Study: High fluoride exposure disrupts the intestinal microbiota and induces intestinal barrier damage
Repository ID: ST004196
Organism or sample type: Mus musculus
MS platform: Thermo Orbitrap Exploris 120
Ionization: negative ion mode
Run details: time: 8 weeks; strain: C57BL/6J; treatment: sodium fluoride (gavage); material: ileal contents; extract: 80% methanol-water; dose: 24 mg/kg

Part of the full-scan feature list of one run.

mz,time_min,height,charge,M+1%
242.078,0.69,9.0e5,-,-
185.093,0.69,8.5e5,-,-
186.018,0.69,8.1e5,-,-
284.054,0.69,7.5e5,-,-
833.239,0.69,6.5e5,-,-
244.130,0.69,6.2e5,-,-
304.114,0.69,6.1e5,-,-
272.054,0.69,6.1e5,-,-
150.042,0.69,6.1e5,-,-
116.071,0.69,6.0e5,-,-
581.148,0.69,5.5e5,-,-
319.061,0.69,5.2e5,-,-
303.084,0.69,4.8e5,-,-
199.037,0.69,4.6e5,-,-
184.072,0.69,4.1e5,-,-
283.051,0.69,4.1e5,-,-
319.114,0.69,3.9e5,-,-
363.078,0.69,3.9e5,-,-
335.049,0.69,3.1e6,-,-
367.997,0.69,2.8e6,-,-
239.044,0.69,2.2e6,-,-
173.056,0.69,2.1e6,-,-
292.035,0.69,2.0e6,-,-
306.057,0.69,1.6e6,1,16
480.113,0.69,1.6e6,-,-
187.108,0.69,1.3e6,-,-
427.108,0.69,1.2e6,-,-
204.087,0.69,1.2e6,-,-
326.108,0.69,1.2e6,-,-
264.056,0.69,1.1e6,-,-
187.072,0.69,1.1e6,-,-
368.076,0.69,9.0e5,-,-
241.040,0.69,8.5e5,-,-
192.033,0.69,8.2e5,-,-
266.063,0.69,8.0e5,-,-
411.090,0.69,7.9e5,-,-
355.044,0.69,7.9e5,-,-
218.066,0.69,7.6e5,-,-
172.061,0.69,7.6e5,-,-
261.072,0.69,7.4e5,-,-
185.056,0.69,7.1e5,-,-
183.006,0.69,7.1e5,-,-
314.074,0.69,7.0e5,-,-
301.042,0.69,6.8e5,-,-
332.109,0.69,6.3e5,-,-
272.088,0.69,6.1e5,-,-
163.061,0.69,5.9e5,-,-
188.056,0.69,5.9e5,-,-
419.095,0.69,5.8e5,-,-
115.003,0.69,5.8e5,-,-
164.038,0.69,5.4e5,-,-
190.072,0.69,5.3e5,-,-
220.082,0.69,5.2e5,-,-
329.109,0.69,5.1e5,-,-
241.002,0.69,4.9e5,-,-
228.062,0.69,4.8e5,-,-
441.091,0.69,4.6e5,-,-
144.030,0.69,4.5e5,-,-
262.093,0.69,4.4e5,-,-
314.100,0.69,4.1e5,-,-
434.117,0.69,4.0e5,-,-
206.049,0.70,3.2e6,-,-
266.089,0.70,2.9e6,1,10
251.077,0.70,2.2e6,1,10
290.088,0.70,1.9e6,-,-
224.979,0.70,1.1e6,-,-
151.026,0.70,1.1e6,-,-
303.049,0.70,7.4e5,-,-
390.114,0.70,7.3e5,-,-
295.103,0.70,6.6e5,-,-
318.060,0.70,5.0e5,-,-
321.082,0.70,5.0e5,-,-
231.062,0.70,4.8e5,-,-
339.166,0.70,4.4e5,-,-
196.028,0.70,4.2e5,-,-
287.054,0.71,6.2e5,-,-
422.927,0.71,4.8e5,-,-
281.906,0.71,4.5e5,-,-
257.927,0.72,1.4e6,-,-
242.051,0.72,1.3e6,-,-
96.922,0.72,5.5e5,-,-
108.902,0.72,5.5e5,-,-
75.009,0.72,1.7e6,-,-
206.001,0.72,6.2e5,-,-
223.947,0.72,4.6e5,-,-
253.999,0.72,4.1e5,-,-
238.025,0.73,1.3e6,-,-
77.911,0.73,5.9e5,-,-
295.983,0.73,5.2e5,-,-
240.022,0.73,4.2e5,-,-
404.103,0.73,4.2e5,-,-
94.925,0.73,3.6e6,-,-
180.066,0.73,1.1e6,-,-
259.924,0.73,5.9e5,-,-
297.980,0.73,4.2e5,-,-
655.054,0.74,4.4e5,-,-
368.947,0.74,4.0e5,-,-
279.909,0.74,1.1e6,-,-
239.924,0.74,4.7e5,-,-
657.052,0.74,4.4e5,-,-
